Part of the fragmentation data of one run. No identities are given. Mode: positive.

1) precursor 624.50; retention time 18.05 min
TALL (above 20% of base peak)	355.0685 / 544.3301 / 560.3122 / 561.3097 / 610.1884 / 611.1824 / 612.1859 / 616.1768 / 617.1764 / 621.3578

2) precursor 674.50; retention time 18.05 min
MEDIUM (5-20%)	429.0899 / 663.4164
TALL (above 20% of base peak)	560.3052 / 616.1791 / 617.1813 / 660.4802 / 661.4981 / 665.3832 / 666.3823 / 671.4589

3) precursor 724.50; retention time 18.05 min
MEDIUM (5-20%)	711.4078 / 715.4953 / 717.4619 / 718.4557
TALL (above 20% of base peak)	184.0724 / 560.3056 / 561.3152 / 704.5170 / 709.4102 / 710.4114

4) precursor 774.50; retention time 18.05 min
TALL (above 20% of base peak)	184.0738 / 560.3140 / 561.3201 / 753.4476 / 754.4603 / 756.5544 / 759.2425 / 760.2130 / 769.4856 / 770.4788

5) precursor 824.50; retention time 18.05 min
TALL (above 20% of base peak)	184.0733 / 544.3347 / 560.3127 / 804.5497 / 806.5745 / 807.5731 / 808.5247 / 820.5258 / 821.5531 / 824.4883

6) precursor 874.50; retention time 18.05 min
MEDIUM (5-20%)	432.3181 / 469.2705 / 518.2930 / 562.3123 / 861.6101 / 862.6451
TALL (above 20% of base peak)	431.3128 / 544.3356 / 560.3102 / 561.3119

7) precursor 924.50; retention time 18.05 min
MEDIUM (5-20%)	503.2057 / 908.2703
TALL (above 20% of base peak)	502.3288 / 504.3367 / 518.2988 / 519.1787 / 520.3115 / 544.3358 / 560.3101 / 561.3149

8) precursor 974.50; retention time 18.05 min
MEDIUM (5-20%)	502.3256 / 518.2978 / 520.3094 / 523.3565 / 545.3427 / 562.3047
TALL (above 20% of base peak)	522.3516 / 544.3400 / 560.3096 / 561.3159

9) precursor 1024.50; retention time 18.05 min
MEDIUM (5-20%)	518.3005 / 520.3163 / 545.3427 / 562.3135 / 1003.6944
TALL (above 20% of base peak)	522.3573 / 544.3417 / 560.3148 / 561.3161 / 1001.6888

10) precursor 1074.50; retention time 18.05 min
MEDIUM (5-20%)	518.3069 / 522.3586 / 545.3353 / 562.3109 / 1067.6652
TALL (above 20% of base peak)	544.3373 / 560.3083 / 561.3144 / 1065.6798 / 1066.6753

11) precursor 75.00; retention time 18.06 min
SHORT (below 5%)	61.0271 / 73.0670
MEDIUM (5-20%)	53.0017 / 53.0387 / 60.0497 / 60.0792 / 69.0443 / 70.0646 / 72.0818
TALL (above 20% of base peak)	59.0497

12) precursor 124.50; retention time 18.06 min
MEDIUM (5-20%)	59.0723 / 73.0660 / 114.0913 / 119.0850 / 120.0807 / 121.0253
TALL (above 20% of base peak)	58.0655 / 59.0499 / 65.0387 / 118.0868

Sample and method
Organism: Homo sapiens
Acquired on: TripleTOF 5600+
Study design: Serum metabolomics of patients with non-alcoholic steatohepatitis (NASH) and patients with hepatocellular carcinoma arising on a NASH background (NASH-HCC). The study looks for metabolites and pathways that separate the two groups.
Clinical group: NASH with hepatocellular carcinoma
Method: SWATH positive mode
Material: serum
Title: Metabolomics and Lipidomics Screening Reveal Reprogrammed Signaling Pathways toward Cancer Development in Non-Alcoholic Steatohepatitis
